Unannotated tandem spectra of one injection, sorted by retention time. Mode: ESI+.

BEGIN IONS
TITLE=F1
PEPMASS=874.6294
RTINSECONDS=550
199.168 2
200.173 1
227.201 5
228.203 5
229.205 2
255.232 5
256.235 4
257.237 2
283.262 2
284.266 2
309.277 2
870.674 1
871.606 1
871.672 1
872.585 1
873.081 1
874.628 100
END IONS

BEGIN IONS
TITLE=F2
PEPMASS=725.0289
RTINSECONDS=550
115.112 26
117.092 15
173.154 100
174.157 16
231.194 26
255.159 13
262.251 46
283.259 14
309.276 42
310.287 17
311.220 15
311.295 14
313.198 12
369.265 19
371.239 29
387.267 13
429.281 21
601.429 12
679.456 12
721.516 15
722.546 12
723.523 24
END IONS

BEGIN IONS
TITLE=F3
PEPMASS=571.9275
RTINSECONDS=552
81.069 4
85.102 3
95.086 4
101.069 2
133.088 3
133.105 2
169.192 2
177.109 3
261.146 24
262.147 6
282.979 3
289.164 5
333.189 13
375.208 3
377.215 3
385.256 3
393.347 3
411.291 2
411.363 100
412.364 27
413.369 5
465.273 3
END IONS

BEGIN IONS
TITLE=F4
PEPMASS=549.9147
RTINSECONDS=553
89.059 90
102.066 32
124.085 37
133.089 68
168.104 38
171.199 31
213.188 40
235.135 92
236.134 34
239.152 65
289.159 75
298.347 35
333.161 35
333.190 100
371.243 71
375.196 40
377.213 97
378.224 50
419.222 35
421.243 41
429.280 35
525.290 39
END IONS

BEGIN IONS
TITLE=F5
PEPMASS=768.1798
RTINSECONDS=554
117.091 3
123.116 4
133.087 7
177.112 6
227.196 3
247.244 5
265.255 6
283.176 5
283.263 3
309.280 90
310.284 17
311.294 100
312.297 32
325.274 16
326.279 4
333.186 4
349.181 4
463.252 3
485.298 4
499.329 3
513.334 3
764.537 4
END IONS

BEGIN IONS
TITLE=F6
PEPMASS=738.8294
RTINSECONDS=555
95.086 4
133.086 5
177.114 3
227.201 77
228.205 15
255.233 72
256.236 16
265.252 5
309.280 74
310.282 27
311.295 100
312.299 23
313.300 4
325.275 9
377.216 4
393.210 3
421.239 3
437.234 3
485.292 3
513.339 3
569.314 3
736.595 6
END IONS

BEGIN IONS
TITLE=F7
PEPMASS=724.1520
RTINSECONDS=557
89.059 5
95.086 6
97.100 4
109.098 4
133.086 4
135.117 5
177.115 3
265.251 4
309.279 100
310.282 16
311.295 99
312.298 23
313.302 5
325.273 13
333.188 3
377.216 7
393.210 5
421.241 5
437.237 6
463.254 4
481.262 5
721.545 3
END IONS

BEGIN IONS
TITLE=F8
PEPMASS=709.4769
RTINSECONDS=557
89.060 3
95.085 6
97.104 5
121.100 4
133.088 4
177.115 5
227.203 8
265.253 5
309.279 86
310.282 18
311.294 100
312.298 22
313.306 4
325.273 11
326.277 4
333.190 5
375.200 4
377.216 4
393.210 4
419.224 4
421.241 6
707.578 5
END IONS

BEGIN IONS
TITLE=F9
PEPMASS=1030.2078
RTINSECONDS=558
89.059 3
133.086 5
177.111 3
247.242 2
265.252 4
309.279 68
310.283 14
311.295 100
312.299 18
313.301 2
325.275 12
326.276 3
327.290 3
353.305 2
377.212 2
1027.723 4
1028.235 4
1030.204 10
END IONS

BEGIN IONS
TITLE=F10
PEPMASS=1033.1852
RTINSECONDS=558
121.101 4
133.086 4
291.269 4
309.279 85
310.283 24
311.295 100
312.299 28
313.302 3
325.275 8
327.290 3
343.244 4
353.307 3
355.322 3
377.217 4
393.210 6
421.241 4
595.335 3
1029.727 4
1030.202 14
1030.707 16
1031.205 12
1033.186 86
END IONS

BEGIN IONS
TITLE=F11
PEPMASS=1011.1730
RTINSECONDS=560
133.085 5
139.109 3
266.254 3
309.279 80
310.282 25
311.295 100
312.298 27
313.303 3
325.276 8
335.292 5
353.308 4
377.214 5
393.208 3
419.222 3
437.235 4
443.370 3
1007.688 4
1008.192 12
1008.693 18
1009.192 14
1009.666 14
1011.172 80
END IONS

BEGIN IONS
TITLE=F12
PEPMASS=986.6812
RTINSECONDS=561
109.101 3
123.118 2
133.086 6
177.113 5
265.253 6
309.280 85
310.283 17
311.295 100
312.298 26
313.302 3
325.274 11
326.273 3
327.287 4
335.293 3
353.302 3
355.319 3
393.205 2
481.270 2
983.692 2
984.205 4
984.699 2
986.680 10
END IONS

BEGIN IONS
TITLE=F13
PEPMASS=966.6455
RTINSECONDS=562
177.111 3
247.243 3
265.253 4
309.279 77
310.282 19
311.295 100
312.299 23
313.303 6
325.274 7
327.290 3
333.188 3
335.297 3
353.303 4
355.320 3
377.213 4
393.205 3
421.238 4
437.236 3
963.164 4
964.168 14
964.669 11
966.645 76
END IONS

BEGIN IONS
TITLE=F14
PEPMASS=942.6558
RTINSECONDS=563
133.087 6
177.112 3
265.254 4
309.279 71
310.283 17
311.295 100
312.299 22
313.303 3
325.274 7
326.277 2
443.373 3
940.175 3
940.682 2
941.155 2
942.658 9
END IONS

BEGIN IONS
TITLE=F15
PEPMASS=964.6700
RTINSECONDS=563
97.102 4
131.073 4
133.087 7
159.100 4
177.111 5
247.239 4
309.279 75
310.282 21
311.295 100
312.300 31
313.303 9
325.274 5
326.283 4
335.297 3
355.319 5
443.374 3
960.660 6
961.163 10
961.668 6
962.181 3
962.680 5
964.672 10
END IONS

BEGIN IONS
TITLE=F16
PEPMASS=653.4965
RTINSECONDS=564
97.063 1
121.102 1
153.087 1
167.100 1
179.062 1
189.162 1
191.111 1
255.192 1
269.264 1
277.144 1
333.195 1
344.307 1
385.231 1
385.301 1
401.259 1
453.312 1
481.359 1
628.093 1
650.533 1
651.193 1
651.510 1
653.496 100
END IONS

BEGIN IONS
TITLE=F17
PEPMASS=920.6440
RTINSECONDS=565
89.060 2
133.086 3
177.113 4
247.246 2
265.254 5
309.279 79
310.282 16
311.295 100
312.299 20
313.301 3
325.275 8
326.279 2
327.287 3
355.320 2
377.215 4
421.241 3
917.651 2
920.639 6
END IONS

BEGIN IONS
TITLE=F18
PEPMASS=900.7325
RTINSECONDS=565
133.086 6
135.115 3
247.241 3
291.270 3
309.280 81
310.282 19
311.295 100
311.360 3
312.298 31
313.304 5
325.275 8
326.280 4
333.190 3
355.322 3
377.217 3
393.211 3
421.241 4
437.237 3
898.126 10
898.625 12
898.927 3
899.126 7
END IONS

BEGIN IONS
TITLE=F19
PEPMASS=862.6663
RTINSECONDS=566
89.057 1
133.086 2
157.122 1
302.276 1
309.280 7
310.286 2
311.294 8
312.297 2
353.304 1
858.714 3
859.626 2
859.704 2
860.604 2
860.720 1
860.919 1
862.666 100
END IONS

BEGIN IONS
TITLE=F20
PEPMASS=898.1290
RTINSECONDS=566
95.084 2
133.086 3
137.134 2
255.230 5
256.233 3
265.248 2
267.270 3
309.279 79
310.284 14
311.295 100
312.299 24
313.298 4
325.274 7
327.289 3
353.306 4
354.312 2
355.326 2
356.322 2
377.215 4
557.369 2
898.128 5
END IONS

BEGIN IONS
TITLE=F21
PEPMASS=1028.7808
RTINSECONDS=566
133.085 2
177.111 3
199.170 13
200.174 3
227.201 100
228.205 15
255.232 42
256.236 7
271.228 3
281.246 3
283.264 82
284.267 16
285.272 2
310.286 4
311.297 17
312.300 3
1028.777 21
END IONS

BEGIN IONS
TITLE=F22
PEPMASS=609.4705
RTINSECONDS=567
87.042 1
107.090 1
111.080 1
139.113 1
210.114 1
227.213 1
228.205 1
230.166 1
245.148 1
255.234 1
257.240 1
277.159 1
299.163 2
315.140 1
315.165 1
327.168 1
327.192 1
381.268 1
382.278 1
453.211 1
547.479 1
609.470 100
END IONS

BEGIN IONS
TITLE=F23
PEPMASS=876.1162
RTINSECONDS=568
124.083 3
133.087 8
135.116 3
177.112 6
247.238 3
265.255 5
309.279 81
310.283 22
311.296 100
312.299 19
313.303 5
325.274 3
326.277 4
393.213 3
437.240 4
727.415 3
818.640 3
873.626 12
873.698 17
874.092 3
874.606 3
876.109 9
END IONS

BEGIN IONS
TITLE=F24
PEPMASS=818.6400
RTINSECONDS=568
89.060 1
309.279 1
814.692 2
815.601 2
815.682 2
818.641 100
END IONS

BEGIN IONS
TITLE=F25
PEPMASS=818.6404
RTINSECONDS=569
113.060 1
133.087 2
158.970 1
189.118 1
227.199 2
257.250 1
309.252 1
309.279 2
310.279 2
311.298 2
503.303 2
533.343 1
587.466 1
785.545 1
786.058 2
814.616 1
814.699 2
815.601 2
815.655 2
816.610 3
816.629 3
818.640 100
END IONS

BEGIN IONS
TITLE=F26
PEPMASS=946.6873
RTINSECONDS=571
199.171 1
227.200 7
228.206 6
229.207 2
255.232 3
256.238 2
257.241 1
283.262 7
284.267 6
285.269 1
309.279 2
311.296 2
312.301 1
942.736 3
943.669 1
943.732 2
944.683 1
944.739 1
946.687 100
END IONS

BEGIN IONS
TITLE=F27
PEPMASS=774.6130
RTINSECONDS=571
309.279 2
774.613 100
END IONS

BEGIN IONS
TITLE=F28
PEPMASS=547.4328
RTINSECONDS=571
263.162 100
264.166 15
547.430 18
END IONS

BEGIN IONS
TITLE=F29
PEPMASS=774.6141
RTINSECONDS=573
89.059 3
133.089 2
169.193 1
173.162 1
257.227 1
293.181 1
309.280 5
311.291 2
487.302 1
516.339 1
543.351 1
617.478 1
756.473 1
771.573 2
771.661 1
772.561 2
772.825 1
774.614 100
END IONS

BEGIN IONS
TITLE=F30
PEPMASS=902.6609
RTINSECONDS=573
227.201 5
228.205 3
229.208 1
255.232 2
256.236 2
283.264 5
284.268 4
285.269 2
311.295 2
312.298 1
898.709 2
899.704 1
902.661 100
END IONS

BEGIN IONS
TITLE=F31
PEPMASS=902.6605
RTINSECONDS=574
133.089 1
193.159 1
199.170 3
200.174 2
227.201 3
228.205 3
255.230 1
256.239 2
283.265 6
284.269 2
309.280 1
311.293 5
312.298 3
313.298 1
898.585 1
898.704 2
899.630 1
899.698 2
900.618 2
900.683 2
901.131 1
902.661 100
END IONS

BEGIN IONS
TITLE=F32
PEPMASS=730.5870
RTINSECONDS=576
417.226 1
447.272 2
727.463 1
727.554 1
730.587 100
END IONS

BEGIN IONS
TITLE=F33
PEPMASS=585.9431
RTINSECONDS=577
89.086 19
102.068 18
133.083 20
168.104 18
199.094 18
202.013 17
221.141 23
227.163 20
257.255 17
263.967 19
277.142 19
289.164 38
333.189 100
375.195 25
377.214 97
398.134 17
399.269 20
419.225 17
443.298 19
569.313 25
END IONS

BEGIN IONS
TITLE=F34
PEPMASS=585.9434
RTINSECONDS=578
79.096 13
133.086 27
151.112 22
177.120 13
193.121 13
197.222 16
289.162 21
290.170 23
331.175 17
333.192 100
334.190 21
349.187 15
375.201 34
377.218 38
385.255 14
399.271 21
419.225 37
421.245 18
430.293 13
471.325 13
582.477 17
583.491 87
END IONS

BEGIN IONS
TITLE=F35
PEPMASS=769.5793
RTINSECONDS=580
227.200 3
228.205 2
229.205 1
255.232 3
256.237 2
257.237 1
283.265 3
284.267 2
285.272 1
309.277 1
311.293 1
485.290 1
769.580 100
END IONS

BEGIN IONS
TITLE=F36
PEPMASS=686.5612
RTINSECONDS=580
117.091 1
337.315 1
361.226 1
362.245 1
375.212 1
376.217 1
399.221 1
403.244 5
431.282 1
471.304 1
683.491 2
683.545 3
684.482 2
684.543 3
686.561 100
END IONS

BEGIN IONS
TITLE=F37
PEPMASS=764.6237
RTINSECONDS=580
199.170 3
227.202 92
228.205 18
255.233 88
256.236 16
283.264 100
284.267 22
309.279 2
311.294 6
764.623 9
END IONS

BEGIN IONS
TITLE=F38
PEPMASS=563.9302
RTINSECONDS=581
89.059 64
97.102 33
117.093 39
133.085 52
141.155 28
177.111 46
289.161 84
333.188 100
334.191 35
375.198 38
377.215 91
385.257 52
399.268 30
419.225 35
421.247 28
463.253 31
507.275 33
515.317 48
525.301 33
561.325 73
561.398 39
561.442 31
END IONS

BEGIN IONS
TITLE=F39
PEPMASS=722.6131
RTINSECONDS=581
89.059 4
133.084 5
227.200 21
228.202 7
247.243 3
255.232 100
256.234 13
257.245 4
265.252 3
269.248 3
283.263 18
284.267 6
287.153 3
309.279 9
310.284 3
311.291 6
312.297 5
377.233 4
469.304 3
719.540 6
720.543 6
722.616 5
END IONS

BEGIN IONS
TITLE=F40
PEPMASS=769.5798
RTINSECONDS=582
199.171 1
227.201 3
228.206 2
255.231 1
256.238 1
283.263 3
284.266 3
285.268 1
309.281 1
311.296 1
312.296 1
485.282 1
769.580 100
END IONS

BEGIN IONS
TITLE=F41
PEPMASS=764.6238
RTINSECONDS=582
199.170 31
200.173 5
227.201 97
228.205 16
229.208 2
255.233 37
256.236 6
283.264 100
284.267 19
285.271 2
309.277 4
311.295 43
312.298 9
764.620 10
END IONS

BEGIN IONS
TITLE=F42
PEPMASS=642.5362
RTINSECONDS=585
129.068 3
151.114 4
161.102 3
161.914 4
183.111 3
233.078 3
239.242 3
277.185 5
283.264 6
317.169 4
329.215 3
330.209 4
361.237 4
401.188 3
475.373 3
485.389 6
495.378 6
639.513 24
640.411 5
640.518 16
640.928 5
642.534 100
END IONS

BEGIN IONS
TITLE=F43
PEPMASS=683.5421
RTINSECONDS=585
87.046 3
99.077 3
117.094 3
151.111 3
167.108 4
203.130 5
207.139 4
221.155 3
255.157 4
283.267 4
313.196 3
319.227 7
320.231 3
429.280 4
431.281 8
617.490 3
670.438 3
680.599 3
680.766 3
681.421 4
681.527 100
683.540 40
END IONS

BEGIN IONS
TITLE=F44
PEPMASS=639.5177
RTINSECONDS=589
115.111 1
117.091 1
133.064 1
133.083 1
169.201 1
181.083 1
227.169 1
253.078 1
255.236 5
256.236 1
283.269 3
309.285 1
311.274 1
343.222 2
351.187 1
397.384 1
636.064 1
636.932 2
637.079 2
637.447 3
637.506 4
639.518 100
END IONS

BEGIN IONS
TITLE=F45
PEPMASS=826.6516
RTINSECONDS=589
87.045 9
105.072 10
133.104 10
233.174 11
284.260 12
309.280 33
310.282 12
311.296 26
383.206 12
485.280 15
501.287 11
503.335 10
514.315 11
515.610 12
733.418 10
759.215 10
761.556 10
803.194 10
823.203 13
823.548 10
824.741 13
826.645 100
END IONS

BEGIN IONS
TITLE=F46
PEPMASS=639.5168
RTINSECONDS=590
124.085 5
198.053 5
235.132 4
239.155 4
253.224 8
255.186 5
275.926 4
281.250 5
283.263 11
301.214 9
309.279 10
311.290 7
315.155 5
317.884 4
340.318 5
395.283 4
423.234 4
467.241 5
636.738 4
637.502 53
637.754 5
639.518 100
END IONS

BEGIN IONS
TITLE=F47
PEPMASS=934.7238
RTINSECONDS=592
97.103 3
117.089 2
131.073 2
157.120 2
177.113 1
191.180 2
197.222 1
283.264 4
309.281 15
310.285 4
325.274 3
339.327 8
340.330 2
481.269 1
930.759 2
931.117 2
931.684 2
931.770 3
932.123 2
932.680 3
932.762 2
934.723 100
END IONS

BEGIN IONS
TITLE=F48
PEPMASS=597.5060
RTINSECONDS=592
148.008 4
149.093 3
158.969 3
169.084 3
176.077 3
181.101 3
195.018 4
195.977 3
200.964 3
233.032 3
235.046 3
255.266 3
263.964 3
301.950 3
315.122 3
365.205 3
476.658 3
541.368 3
594.385 3
595.492 100
595.751 3
597.501 22
END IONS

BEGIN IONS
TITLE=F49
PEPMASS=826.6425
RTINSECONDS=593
133.090 33
181.131 20
227.154 20
227.203 28
284.265 29
297.276 26
309.279 79
310.278 36
312.295 27
493.655 20
551.390 18
567.328 19
569.355 27
632.488 21
768.465 18
802.533 21
823.533 50
823.603 24
824.553 19
824.604 23
824.840 18
826.643 100
END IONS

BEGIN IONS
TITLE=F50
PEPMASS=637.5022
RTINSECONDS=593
91.050 1
107.085 1
110.106 1
145.088 1
199.148 1
216.205 1
229.200 1
255.235 2
283.263 2
299.164 1
309.279 2
311.290 1
317.105 1
317.868 1
328.107 1
542.662 1
595.245 1
607.729 1
613.388 1
634.963 1
635.479 2
637.501 100
END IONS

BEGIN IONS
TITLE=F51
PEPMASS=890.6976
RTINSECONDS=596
86.104 2
89.044 1
133.087 1
134.092 1
191.106 1
226.959 1
286.280 1
305.145 1
309.280 6
310.279 1
333.146 1
339.325 2
340.329 1
645.546 1
661.388 1
885.856 1
886.742 4
887.659 1
887.725 2
888.592 1
888.654 1
890.697 100
END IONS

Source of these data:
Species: Homo sapiens
Acquired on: maXis
Preparation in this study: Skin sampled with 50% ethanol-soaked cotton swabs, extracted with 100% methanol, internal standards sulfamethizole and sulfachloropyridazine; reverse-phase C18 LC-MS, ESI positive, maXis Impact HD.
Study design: Skin swab metabolomics from transplant recipients on immunosuppressant therapy. Swabs were taken from face, hand and axilla at two visits (clinic ). The design supports comparing body sites within the same subjects.
Side: Left
Clinical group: transplant recipients, chronic illness
Treatment: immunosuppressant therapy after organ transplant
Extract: methanol 100%
Time: clinic visit
Method: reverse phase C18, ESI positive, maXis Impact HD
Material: face skin swab
Data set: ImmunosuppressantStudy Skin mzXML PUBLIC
